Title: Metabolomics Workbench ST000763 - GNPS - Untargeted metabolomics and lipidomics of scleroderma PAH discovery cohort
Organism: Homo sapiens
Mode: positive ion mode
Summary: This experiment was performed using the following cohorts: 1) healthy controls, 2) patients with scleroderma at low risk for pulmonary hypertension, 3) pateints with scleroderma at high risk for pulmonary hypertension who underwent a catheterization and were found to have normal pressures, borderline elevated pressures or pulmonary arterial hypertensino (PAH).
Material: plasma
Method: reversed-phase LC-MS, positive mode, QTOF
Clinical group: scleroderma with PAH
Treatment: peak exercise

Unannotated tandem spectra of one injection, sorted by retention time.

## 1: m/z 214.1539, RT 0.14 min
197.1195 100
172.9794 8
172.1363 6
155.0754 39
131.0768 5
127.0817 39
113.9464 5
113.0298 47
85.0370 18
84.0782 5

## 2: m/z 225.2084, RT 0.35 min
225.2083 23
207.0421 7
165.0126 5
151.0543 4
151.0281 5
104.9926 17
102.1283 100
88.1134 21
82.9465 8
60.0837 5

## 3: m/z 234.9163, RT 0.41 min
234.9182 23
136.9406 100

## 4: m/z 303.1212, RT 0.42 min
303.1194 100
285.1130 2
275.1269 3
258.9326 2
220.9398 5
207.0643 19
195.0651 2
159.0438 6
138.9381 11
136.9407 2

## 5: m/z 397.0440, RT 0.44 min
397.0438 100
380.1911 3
337.0985 3
337.0666 3
315.0877 13
299.0087 2
291.0199 3
249.0132 2
233.0641 2
217.0914 2

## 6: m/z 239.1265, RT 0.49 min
197.0947 7
163.0757 100
105.0348 44
77.0397 10
59.0521 11

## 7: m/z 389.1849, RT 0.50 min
389.1881 100
372.3160 5
372.2466 5
207.0654 5
122.0675 5
121.0625 4
107.0765 6
106.0735 18
105.0710 33
88.1137 4

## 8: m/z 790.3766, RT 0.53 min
790.3818 25
404.2058 61
387.1809 100
267.1244 8
105.0693 6

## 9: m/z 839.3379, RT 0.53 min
839.3380 13
453.1663 100
425.1359 32

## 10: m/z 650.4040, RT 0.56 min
650.4039 100
437.1866 2
432.2375 6
415.2104 24
281.1370 2
219.1737 62
119.0850 5

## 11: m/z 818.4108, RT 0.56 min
818.4090 25
432.2374 51
415.2110 100
404.2063 17
387.1798 28
281.1388 7
135.0800 3
119.0852 11

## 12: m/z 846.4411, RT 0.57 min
846.4380 17
432.2358 54
415.2091 100
397.2003 6
295.1172 6
281.1376 16
135.0802 7
119.0852 14

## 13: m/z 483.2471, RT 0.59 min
483.2466 100
431.1947 1
430.3183 3
423.2272 3
415.2097 26
295.1154 3
135.0817 4
133.0642 2
119.0855 13
69.0461 26

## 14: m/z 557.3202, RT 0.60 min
557.3223 37
497.2047 7
437.1873 7
363.1324 4
143.1533 64
143.1168 100
84.0818 4

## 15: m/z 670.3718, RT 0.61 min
670.3654 21
438.1974 6
432.2340 24
415.2101 39
256.2624 8
256.2258 12
256.1681 100
167.0844 72
165.0697 5
119.0841 10

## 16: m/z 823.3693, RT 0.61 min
823.3649 36
437.1911 100
409.1601 16

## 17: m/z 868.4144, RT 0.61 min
454.1690 99
453.1645 100

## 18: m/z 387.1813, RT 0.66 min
369.2051 3
331.1299 100
275.0672 10
267.1217 5
231.0780 5
175.0149 34
133.0649 4
121.0648 11
105.0705 54

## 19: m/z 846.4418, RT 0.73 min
846.4377 14
432.2360 38
415.2091 100
397.2002 4
295.1170 3
281.1378 12
135.0804 5
119.0855 12

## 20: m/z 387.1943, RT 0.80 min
387.1937 100
370.1849 91
331.1303 61
314.1218 78
313.1204 20
275.0674 7
258.0591 5
175.0140 23
133.0645 4
83.0504 5

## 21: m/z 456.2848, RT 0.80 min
456.2844 100
439.3314 12
439.2403 2
421.3356 6
403.3188 4
385.3102 2
327.2027 2
133.0839 2
88.1126 47
59.0628 3

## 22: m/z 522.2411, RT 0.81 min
522.2370 17
505.2119 9
449.1477 100
437.1912 6
393.0855 39
337.0230 10
260.9924 5

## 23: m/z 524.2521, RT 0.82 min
524.2517 19
507.2257 8
451.1631 100
433.1533 8
395.0998 16
387.1926 7
377.0917 5
331.1302 10

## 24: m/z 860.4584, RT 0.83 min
860.4565 39
446.2503 76
432.2356 7
429.2257 100
415.2106 21
281.1382 3
133.1011 4
119.0858 7

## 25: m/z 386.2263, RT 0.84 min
369.1821 100
313.1194 89
257.0570 9
201.1272 5
175.0148 4
173.0951 6
145.1017 5
133.0663 8
83.0509 7

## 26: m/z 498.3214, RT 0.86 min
481.3684 22
463.3579 17
438.1970 46
425.1151 7
399.2463 6
283.1755 33
239.1507 7
133.0858 10
102.1293 100
100.1124 24

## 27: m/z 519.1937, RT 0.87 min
519.1967 24
502.2844 11
459.1804 17
437.1924 100
416.2105 12
343.1210 4
123.0928 5
119.0857 5

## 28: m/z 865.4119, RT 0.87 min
865.4089 59
481.2358 3
453.1683 32
451.2065 100
451.1461 15
450.2107 4
437.1924 41
433.1783 4
416.2168 4
407.1784 4

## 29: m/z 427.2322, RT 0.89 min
427.2328 100
410.3208 35
409.3246 7
391.3270 4
284.1768 20
283.1743 10
134.0875 4
133.0873 6
119.0844 11
59.0628 25

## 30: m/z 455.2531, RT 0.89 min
455.2523 100
438.3431 2
438.2345 8
395.1544 1
374.3089 1
240.1543 1
120.0894 2
119.0860 3
59.0630 22
